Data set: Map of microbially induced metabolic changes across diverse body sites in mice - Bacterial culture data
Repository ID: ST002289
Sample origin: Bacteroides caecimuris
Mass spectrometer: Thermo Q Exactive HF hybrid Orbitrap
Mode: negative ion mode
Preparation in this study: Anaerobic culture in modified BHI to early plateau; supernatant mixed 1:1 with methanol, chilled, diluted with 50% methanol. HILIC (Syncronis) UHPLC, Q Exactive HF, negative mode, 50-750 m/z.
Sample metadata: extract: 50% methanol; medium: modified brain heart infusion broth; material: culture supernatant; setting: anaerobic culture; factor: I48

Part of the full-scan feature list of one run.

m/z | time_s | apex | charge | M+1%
260.072 | 312 | 2.3e4 | - | -
343.035 | 312 | 2.1e4 | - | -
544.180 | 312 | 2.1e4 | - | -
318.057 | 312 | 2.0e4 | - | -
366.072 | 312 | 1.9e4 | - | -
371.088 | 312 | 1.9e4 | - | -
215.085 | 312 | 1.5e4 | - | -
439.137 | 312 | 1.5e4 | - | -
395.049 | 312 | 1.3e4 | - | -
423.910 | 312 | 1.3e4 | - | -
317.033 | 313 | 1.9e4 | - | -
157.061 | 314 | 4.8e4 | - | -
182.056 | 314 | 1.3e4 | - | -
330.111 | 315 | 2.9e4 | - | -
342.165 | 316 | 9.6e4 | 1 | 11
185.949 | 316 | 2.9e4 | - | -
89.040 | 316 | 1.9e4 | - | -
185.027 | 316 | 1.5e4 | - | -
455.249 | 316 | 1.3e4 | - | -
222.043 | 317 | 1.2e5 | 1 | 6
310.064 | 317 | 3.2e4 | - | -
334.116 | 317 | 1.4e4 | - | -
217.029 | 317 | 1.4e4 | - | -
111.008 | 318 | 9.9e4 | - | -
231.097 | 318 | 9.5e4 | 1 | 8
225.060 | 319 | 1.3e5 | - | -
162.838 | 320 | 8.9e4 | - | -
249.807 | 320 | 8.8e4 | - | -
160.841 | 320 | 8.2e4 | - | -
148.918 | 320 | 7.1e4 | - | -
101.024 | 320 | 5.5e4 | - | -
215.032 | 320 | 5.5e4 | - | -
390.165 | 320 | 3.7e4 | - | -
183.847 | 320 | 3.2e4 | - | -
269.086 | 320 | 3.1e4 | - | -
71.014 | 320 | 3.0e4 | - | -
164.835 | 320 | 2.6e4 | - | -
143.034 | 320 | 2.5e4 | - | -
374.129 | 320 | 2.5e4 | - | -
185.844 | 320 | 1.9e4 | - | -
263.102 | 320 | 1.8e4 | - | -
356.145 | 320 | 1.7e4 | - | -
192.944 | 320 | 1.4e4 | - | -
321.074 | 320 | 1.3e4 | - | -
187.860 | 320 | 1.3e4 | - | -
346.139 | 321 | 9.4e4 | 1 | 16
441.233 | 321 | 7.4e4 | 1 | 22
404.181 | 321 | 4.0e4 | 1 | 19
190.949 | 321 | 3.6e4 | - | -
254.066 | 321 | 3.3e4 | - | -
92.929 | 321 | 3.2e4 | - | -
164.057 | 321 | 2.8e4 | - | -
226.035 | 321 | 2.6e4 | - | -
185.949 | 321 | 2.4e4 | - | -
218.066 | 321 | 7.4e4 | - | -
113.024 | 321 | 3.9e4 | - | -
356.254 | 321 | 2.4e4 | - | -
136.894 | 321 | 2.0e4 | - | -
90.933 | 322 | 8.8e4 | - | -
277.154 | 322 | 4.8e4 | 1 | 15
264.053 | 322 | 3.9e4 | 1 | 10
438.165 | 323 | 4.8e4 | 1 | 26
625.300 | 323 | 3.8e4 | 1 | 32
469.228 | 323 | 2.9e4 | - | -
264.071 | 323 | 2.5e4 | - | -
273.108 | 324 | 1.0e5 | 1 | 9
157.013 | 324 | 4.9e4 | - | -
296.098 | 324 | 2.6e4 | - | -
217.082 | 324 | 2.0e4 | - | -
415.164 | 324 | 1.7e4 | - | -
250.059 | 324 | 1.4e4 | - | -
196.072 | 325 | 5.1e4 | - | -
110.035 | 325 | 1.4e4 | - | -
372.155 | 325 | 1.4e4 | - | -
291.097 | 326 | 3.0e4 | - | -
111.008 | 326 | 2.8e4 | - | -
463.179 | 326 | 2.3e4 | - | -
89.009 | 326 | 2.2e4 | - | -
260.087 | 326 | 1.7e4 | - | -
334.116 | 326 | 1.5e4 | - | -
379.134 | 326 | 1.5e4 | - | -
282.069 | 326 | 1.4e4 | - | -
155.082 | 326 | 1.1e5 | 1 | 6
514.192 | 326 | 8.1e4 | 1 | 25
382.100 | 326 | 5.3e4 | - | -
171.040 | 326 | 3.8e4 | - | -
226.799 | 326 | 3.6e4 | - | -
237.045 | 326 | 3.2e4 | - | -
595.271 | 326 | 2.9e4 | 1 | 31
228.797 | 326 | 2.6e4 | - | -
102.933 | 326 | 2.5e4 | - | -
414.161 | 326 | 2.2e4 | - | -
293.994 | 326 | 1.9e4 | - | -
350.090 | 326 | 1.8e4 | - | -
136.861 | 326 | 1.8e4 | - | -
258.054 | 326 | 1.4e4 | - | -
536.174 | 326 | 1.3e4 | - | -
235.048 | 327 | 1.1e5 | - | -
262.067 | 327 | 1.0e5 | 1 | 8
201.820 | 327 | 9.4e4 | - | -
421.132 | 327 | 7.2e4 | 1 | 20
200.069 | 327 | 7.0e4 | - | -
484.177 | 327 | 6.6e4 | 1 | 17
298.996 | 327 | 5.6e4 | - | -
283.032 | 327 | 4.6e4 | - | -
311.085 | 327 | 4.0e4 | - | -
197.807 | 327 | 3.6e4 | - | -
221.053 | 327 | 3.5e4 | - | -
326.983 | 327 | 3.5e4 | - | -
203.818 | 327 | 3.2e4 | - | -
195.810 | 327 | 2.7e4 | - | -
306.069 | 327 | 2.7e4 | - | -
118.050 | 327 | 2.3e4 | - | -
401.129 | 327 | 2.3e4 | - | -
269.038 | 327 | 2.3e4 | - | -
367.074 | 327 | 2.1e4 | - | -
498.218 | 327 | 2.1e4 | - | -
359.912 | 327 | 1.7e4 | - | -
259.027 | 327 | 1.6e4 | - | -
361.909 | 327 | 1.5e4 | - | -
455.070 | 327 | 1.5e4 | - | -
199.804 | 327 | 1.4e4 | - | -
328.113 | 327 | 1.4e4 | - | -
268.752 | 328 | 9.0e4 | - | -
300.996 | 328 | 6.0e4 | 1 | 11
180.812 | 328 | 5.0e4 | - | -
257.030 | 328 | 4.4e4 | - | -
345.001 | 328 | 4.1e4 | - | -
335.046 | 328 | 3.0e4 | - | -
161.056 | 328 | 2.4e4 | - | -
344.145 | 328 | 1.7e4 | - | -
530.190 | 328 | 1.6e4 | - | -
532.275 | 328 | 1.3e4 | 1 | 40
289.103 | 328 | 1.3e4 | - | -
270.750 | 329 | 1.3e5 | - | -
224.762 | 329 | 1.1e5 | - | -
220.766 | 329 | 6.5e4 | - | -
180.813 | 329 | 5.3e4 | - | -
272.748 | 329 | 3.7e4 | - | -
226.760 | 329 | 2.3e4 | - | -
443.249 | 329 | 1.7e4 | - | -
182.810 | 329 | 1.6e4 | - | -
305.080 | 330 | 1.1e5 | - | -
274.055 | 330 | 9.0e4 | - | -
203.819 | 330 | 6.6e4 | - | -
115.920 | 330 | 5.5e4 | - | -
328.150 | 330 | 4.3e4 | 1 | 17
171.029 | 330 | 2.0e4 | - | -
443.140 | 330 | 1.6e4 | - | -
206.788 | 330 | 1.3e4 | - | -
356.127 | 331 | 1.3e5 | 1 | 15
342.238 | 331 | 6.5e4 | - | -
287.123 | 331 | 5.5e4 | 1 | 12
265.043 | 331 | 5.5e4 | - | -
208.027 | 331 | 3.0e4 | - | -
369.176 | 331 | 2.0e4 | - | -
189.040 | 331 | 2.0e4 | - | -
290.102 | 331 | 1.8e4 | - | -
204.790 | 331 | 1.7e4 | - | -
162.838 | 332 | 7.1e4 | - | -
160.841 | 332 | 7.1e4 | - | -
345.141 | 332 | 4.8e4 | 1 | 19
351.092 | 332 | 2.9e4 | - | -
469.228 | 332 | 2.6e4 | 1 | 22
313.131 | 332 | 1.8e4 | - | -
185.844 | 332 | 1.8e4 | - | -
362.170 | 332 | 1.7e4 | - | -
271.129 | 332 | 1.3e4 | - | -
139.984 | 332 | 4.5e4 | - | -
164.835 | 332 | 1.7e4 | - | -
144.066 | 332 | 1.7e4 | - | -
260.022 | 332 | 1.5e4 | - | -
324.080 | 334 | 2.3e4 | - | -
388.171 | 334 | 1.9e4 | - | -
526.232 | 334 | 1.7e4 | - | -
328.186 | 334 | 1.6e4 | - | -
385.150 | 334 | 1.6e4 | - | -
566.281 | 334 | 1.5e4 | - | -
196.072 | 335 | 8.9e4 | 1 | 8
174.040 | 335 | 8.4e4 | 1 | 6
311.157 | 335 | 4.0e4 | 1 | 11
183.847 | 335 | 3.1e4 | - | -
270.145 | 335 | 2.4e4 | - | -
140.985 | 335 | 2.3e4 | - | -
304.113 | 335 | 1.6e4 | - | -
503.212 | 335 | 1.4e4 | - | -
194.923 | 335 | 7.3e4 | - | -
282.069 | 335 | 3.8e4 | 1 | 9
92.929 | 335 | 3.1e4 | - | -
250.059 | 335 | 2.7e4 | - | -
299.098 | 335 | 2.1e4 | - | -
260.087 | 335 | 1.6e4 | - | -
194.996 | 335 | 1.5e4 | - | -
146.982 | 336 | 2.0e4 | - | -
441.233 | 336 | 1.6e4 | - | -
225.087 | 337 | 6.8e4 | - | -
68.014 | 337 | 2.2e4 | - | -
296.124 | 337 | 1.6e4 | - | -
375.139 | 337 | 1.5e4 | - | -
174.022 | 337 | 1.4e4 | - | -
